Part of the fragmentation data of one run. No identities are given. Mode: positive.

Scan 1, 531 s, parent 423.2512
[89.060] 176
[116.972] 272
[116.985] 227
[131.000] 207
[145.018] 194
[157.016] 171
[158.995] 274
[173.011] 536
[174.990] 740
[176.986] 208
[177.005] 410
[181.052] 163
[185.013] 208
[187.029] 233
[189.006] 869
[191.003] 217
[191.024] 183
[195.068] 157
[199.029] 153
[203.021] 334
[341.198] 297
[359.209] 1000
[360.212] 235
[361.204] 346
[377.220] 668
[378.222] 171
[379.222] 182
[395.229] 199

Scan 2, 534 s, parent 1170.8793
[89.060] 47
[95.086] 46
[103.076] 44
[255.232] 1000
[256.235] 151
[281.248] 42
[283.263] 63
[309.278] 705
[310.282] 139

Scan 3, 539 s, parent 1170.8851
[89.060] 40
[95.086] 45
[255.232] 1000
[256.235] 162
[281.248] 45
[283.263] 70
[309.278] 679
[310.282] 141

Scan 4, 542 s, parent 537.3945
[85.077] 14
[96.854] 8
[104.052] 8
[130.162] 9
[133.849] 8
[199.815] 9
[309.282] 11
[331.313] 8
[341.385] 9
[441.222] 20
[475.111] 10
[497.278] 153
[498.295] 46
[537.396] 1000

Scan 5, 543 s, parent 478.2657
[90.978] 294
[98.985] 73
[116.093] 54
[127.076] 66
[137.036] 55
[155.072] 870
[173.083] 206
[200.240] 339
[217.108] 170
[241.946] 67
[299.766] 57
[389.187] 87
[431.359] 66
[433.207] 1000
[434.216] 130

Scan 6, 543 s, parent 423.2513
[116.972] 298
[116.985] 216
[131.000] 186
[145.016] 207
[158.995] 275
[170.995] 155
[173.011] 522
[174.990] 760
[175.008] 149
[176.988] 208
[177.008] 439
[181.055] 190
[185.011] 234
[187.029] 258
[189.006] 801
[191.004] 247
[191.024] 212
[195.068] 171
[199.026] 192
[203.021] 338
[341.198] 303
[359.209] 1000
[360.211] 243
[361.204] 330
[377.220] 674
[378.222] 195
[379.216] 211
[395.230] 218

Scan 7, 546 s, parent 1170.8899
[89.060] 47
[95.086] 40
[103.076] 51
[255.232] 1000
[256.235] 148
[281.248] 50
[283.263] 78
[309.278] 692
[310.282] 136

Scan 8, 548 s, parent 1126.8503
[95.086] 43
[103.076] 67
[255.232] 1000
[256.235] 164
[283.263] 58
[309.278] 701
[310.282] 135

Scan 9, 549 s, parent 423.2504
[89.060] 218
[116.972] 278
[116.985] 235
[131.000] 198
[145.016] 210
[158.995] 288
[173.011] 518
[174.990] 860
[175.008] 169
[176.988] 192
[177.006] 465
[181.052] 196
[185.011] 227
[187.029] 243
[189.006] 975
[191.004] 215
[191.024] 239
[195.068] 178
[199.029] 196
[203.021] 372
[341.199] 279
[359.209] 1000
[360.212] 226
[361.204] 327
[377.220] 640
[378.222] 182
[379.215] 202
[395.230] 249

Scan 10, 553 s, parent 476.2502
[90.978] 51
[155.070] 648
[156.076] 49
[173.081] 180
[200.237] 1000
[201.241] 205
[217.110] 99
[251.051] 140
[307.113] 54
[347.183] 49
[363.179] 115
[364.182] 103
[431.357] 54
[433.206] 568
[434.219] 116

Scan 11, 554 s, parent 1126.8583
[255.232] 1000
[256.235] 157
[281.247] 49
[283.263] 67
[309.279] 661
[310.282] 144

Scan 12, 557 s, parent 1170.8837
[89.060] 40
[95.086] 54
[103.076] 75
[255.232] 1000
[256.235] 159
[281.247] 45
[283.263] 59
[309.278] 648
[310.282] 139

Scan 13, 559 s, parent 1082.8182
[95.086] 42
[103.076] 83
[255.232] 1000
[256.235] 155
[281.247] 47
[283.263] 59
[309.278] 675
[310.282] 144

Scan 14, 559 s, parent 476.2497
[90.978] 115
[155.070] 600
[173.083] 147
[200.237] 1000
[201.241] 192
[217.110] 124
[251.050] 43
[307.113] 50
[389.189] 126
[433.207] 554
[434.213] 50

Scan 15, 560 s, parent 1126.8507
[81.070] 42
[89.060] 40
[95.086] 46
[103.076] 56
[255.232] 1000
[256.235] 166
[281.248] 54
[283.263] 81
[309.278] 665
[310.282] 139

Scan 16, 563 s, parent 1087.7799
[89.061] 20
[95.017] 9
[103.076] 194
[147.049] 11
[147.104] 36
[256.237] 8
[309.283] 10
[310.286] 9
[311.290] 8
[805.541] 23
[1087.783] 1000

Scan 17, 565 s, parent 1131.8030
[89.061] 22
[95.017] 45
[103.076] 391
[133.087] 16
[147.102] 98
[309.282] 27
[849.568] 20
[1131.812] 1000

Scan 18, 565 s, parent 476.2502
[90.978] 63
[111.045] 44
[130.160] 43
[155.073] 600
[173.084] 141
[200.241] 1000
[201.244] 212
[217.111] 123
[389.185] 42
[433.207] 568
[434.209] 151

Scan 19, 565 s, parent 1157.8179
[89.061] 26
[95.017] 12
[103.076] 242
[104.080] 12
[133.087] 12
[147.048] 10
[147.101] 50
[255.235] 10
[309.282] 32
[310.286] 10
[875.584] 15
[903.609] 12
[1157.825] 1000

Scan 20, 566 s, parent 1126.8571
[95.086] 41
[103.076] 60
[255.232] 1000
[256.235] 164
[281.247] 52
[283.263] 72
[309.278] 740
[310.282] 146

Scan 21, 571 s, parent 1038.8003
[103.076] 54
[255.232] 1000
[256.235] 175
[281.247] 52
[283.263] 70
[309.278] 721
[310.282] 164

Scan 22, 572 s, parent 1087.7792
[89.061] 49
[95.017] 34
[103.076] 389
[104.080] 35
[133.087] 18
[147.048] 17
[147.102] 74
[225.046] 18
[309.283] 20
[1087.784] 1000

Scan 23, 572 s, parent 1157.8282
[89.061] 45
[95.017] 40
[103.076] 387
[104.080] 17
[133.087] 18
[147.048] 16
[147.101] 88
[255.231] 56
[269.252] 44
[283.266] 47
[297.284] 42
[309.284] 53
[1157.825] 1000

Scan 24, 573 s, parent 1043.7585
[89.061] 23
[95.017] 19
[103.076] 242
[104.080] 10
[133.087] 10
[147.104] 61
[225.045] 10
[270.320] 29
[761.512] 11
[1043.758] 1000

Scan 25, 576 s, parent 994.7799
[89.060] 43
[95.086] 41
[103.076] 115
[255.231] 1000
[256.235] 176
[281.247] 46
[283.263] 65
[309.278] 716
[310.282] 150

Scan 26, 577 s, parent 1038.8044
[103.076] 92
[255.232] 1000
[256.235] 159
[281.247] 53
[283.263] 77
[309.278] 709
[310.282] 148

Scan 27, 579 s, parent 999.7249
[89.060] 43
[91.058] 17
[95.017] 25
[103.076] 337
[133.088] 24
[147.049] 25
[147.103] 66
[225.046] 19
[309.284] 19
[717.485] 18
[999.731] 1000

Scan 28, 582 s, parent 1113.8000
[89.060] 54
[95.017] 28
[103.076] 414
[133.088] 33
[147.102] 85
[255.232] 133
[269.247] 83
[283.264] 92
[297.279] 121
[309.284] 38
[1113.799] 1000

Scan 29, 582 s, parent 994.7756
[103.076] 125
[255.232] 1000
[256.235] 162
[281.247] 54
[283.262] 71
[309.278] 687
[310.282] 140

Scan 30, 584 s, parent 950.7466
[103.076] 163
[255.232] 1000
[256.235] 170
[281.247] 52
[283.263] 71
[309.278] 723
[310.282] 149

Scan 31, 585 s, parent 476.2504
[98.985] 353
[130.160] 44
[155.070] 387
[173.081] 88
[200.237] 1000
[201.241] 185
[217.110] 67
[433.207] 281
[434.211] 90

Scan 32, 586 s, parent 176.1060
[82.053] 331
[93.045] 81
[94.053] 158
[95.061] 221
[108.068] 91
[110.072] 60
[120.056] 67
[122.071] 57
[134.071] 527
[135.079] 1000
[136.074] 65
[136.086] 131
[137.082] 69
[149.082] 50
[153.090] 71
[161.082] 98
[176.106] 645

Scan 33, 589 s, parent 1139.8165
[83.087] 36
[89.060] 53
[103.076] 288
[147.101] 69
[269.247] 872
[270.252] 65
[281.247] 61
[297.278] 76
[309.278] 631
[310.282] 68
[1139.814] 1000

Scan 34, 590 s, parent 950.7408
[89.060] 60
[103.076] 259
[147.101] 56
[255.231] 1000
[256.235] 173
[281.247] 47
[283.263] 76
[309.278] 728
[310.282] 161

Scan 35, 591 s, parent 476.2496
[85.077] 43
[98.985] 69
[130.161] 41
[155.070] 317
[173.083] 70
[200.237] 1000
[201.241] 234
[217.110] 52
[433.206] 248
[434.221] 48

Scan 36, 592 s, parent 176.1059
[82.053] 365
[83.061] 42
[93.045] 77
[94.053] 178
[95.061] 228
[108.069] 101
[110.072] 42
[120.056] 72
[122.071] 50
[134.071] 563
[135.079] 1000
[136.074] 48
[136.086] 120
[137.082] 49
[153.089] 71
[161.082] 98
[176.106] 646

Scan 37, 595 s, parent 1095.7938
[81.071] 41
[83.087] 42
[89.060] 63
[95.087] 41
[103.076] 396
[147.102] 85
[269.247] 975
[270.250] 71
[281.248] 63
[297.279] 84
[309.278] 659
[310.283] 86
[1095.788] 1000

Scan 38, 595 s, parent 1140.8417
[89.060] 62
[103.076] 316
[147.102] 64
[269.247] 1000
[270.251] 142
[283.263] 125
[295.268] 99
[297.278] 80
[309.278] 656
[310.282] 120

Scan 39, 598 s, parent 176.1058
[82.053] 378
[93.045] 69
[94.053] 155
[95.061] 210
[108.068] 97
[120.056] 67
[134.071] 499
[135.079] 1000
[136.085] 88
[153.089] 74
[161.082] 94
[176.106] 673

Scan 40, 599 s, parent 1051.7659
[83.087] 41
[89.060] 80
[103.076] 435
[133.086] 51
[147.102] 100
[269.220] 56
[269.247] 1000
[270.251] 201
[281.247] 70
[297.278] 98
[309.278] 652
[310.282] 160
[1051.762] 430

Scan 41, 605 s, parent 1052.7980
[89.060] 73
[95.087] 40
[103.076] 537
[104.080] 50
[133.087] 48
[147.101] 115
[225.046] 49
[269.221] 53
[269.247] 1000
[270.251] 176
[281.247] 70
[283.263] 142
[295.263] 102
[297.278] 79
[309.246] 44
[309.278] 755
[310.282] 143

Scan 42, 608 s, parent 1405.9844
[76.070] 14
[89.061] 22
[103.076] 170
[133.086] 18
[147.102] 22
[247.053] 20
[264.877] 17
[309.281] 32
[310.285] 74
[311.291] 26
[405.907] 17
[691.137] 18
[1379.863] 25
[1405.988] 1000

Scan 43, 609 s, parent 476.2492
[155.070] 358
[173.083] 74
[200.237] 1000
[201.241] 252
[217.111] 81
[433.207] 250
[434.217] 69

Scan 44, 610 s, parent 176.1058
[82.053] 380
[83.061] 42
[93.045] 83
[94.053] 150
[95.061] 228
[108.069] 92
[120.056] 65
[122.071] 49
[134.071] 495
[135.079] 1000
[136.086] 102
[137.082] 42
[153.090] 77
[161.082] 98
[176.106] 688

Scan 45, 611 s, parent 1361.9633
[89.061] 8
[95.017] 10
[103.076] 92
[251.963] 11
[309.279] 56
[310.285] 54
[311.290] 17
[778.254] 10
[988.624] 12
[1016.341] 10
[1079.709] 48
[1080.706] 15
[1361.962] 1000

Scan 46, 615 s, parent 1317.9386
[103.076] 76
[147.103] 7
[309.279] 51
[310.281] 37
[311.289] 25
[312.298] 6
[1035.676] 44
[1036.692] 18
[1235.667] 6
[1317.935] 1000

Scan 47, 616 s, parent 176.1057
[82.053] 400
[83.061] 49
[93.045] 94
[94.053] 200
[95.061] 267
[108.068] 112
[110.072] 54
[120.056] 79
[122.071] 56
[134.071] 627
[135.079] 1000
[136.074] 57
[136.086] 137
[137.082] 60
[149.082] 43
[153.089] 71
[161.082] 109
[176.106] 615

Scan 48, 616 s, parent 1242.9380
[89.060] 47
[95.086] 46
[103.076] 55
[283.263] 1000
[284.266] 150
[309.278] 679
[310.282] 138

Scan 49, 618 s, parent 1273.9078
[89.060] 7
[91.923] 9
[103.076] 68
[147.047] 5
[147.102] 8
[196.909] 6
[309.278] 50
[310.282] 44
[311.288] 30
[312.298] 17
[545.405] 6
[823.774] 5
[979.681] 5
[991.653] 40
[992.660] 27
[1273.909] 1000

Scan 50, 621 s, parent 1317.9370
[89.061] 9
[91.929] 8
[103.076] 115
[147.102] 15
[207.190] 8
[309.279] 56
[310.284] 43
[311.290] 32
[321.771] 8
[654.786] 8
[657.441] 7
[754.444] 7
[931.683] 8
[998.769] 8
[1035.680] 41
[1036.684] 12
[1288.958] 7
[1317.935] 1000

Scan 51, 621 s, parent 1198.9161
[89.060] 44
[95.086] 46
[103.076] 56
[283.263] 1000
[284.266] 188
[309.278] 741
[310.282] 152

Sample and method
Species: Homo sapiens
Acquired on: Q Exactive
Study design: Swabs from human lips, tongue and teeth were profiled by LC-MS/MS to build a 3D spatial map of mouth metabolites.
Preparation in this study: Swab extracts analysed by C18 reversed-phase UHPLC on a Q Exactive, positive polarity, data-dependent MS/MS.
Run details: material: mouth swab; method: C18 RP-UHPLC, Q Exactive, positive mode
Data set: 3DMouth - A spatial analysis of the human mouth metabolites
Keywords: Human, Swab, Mouth, Teeth
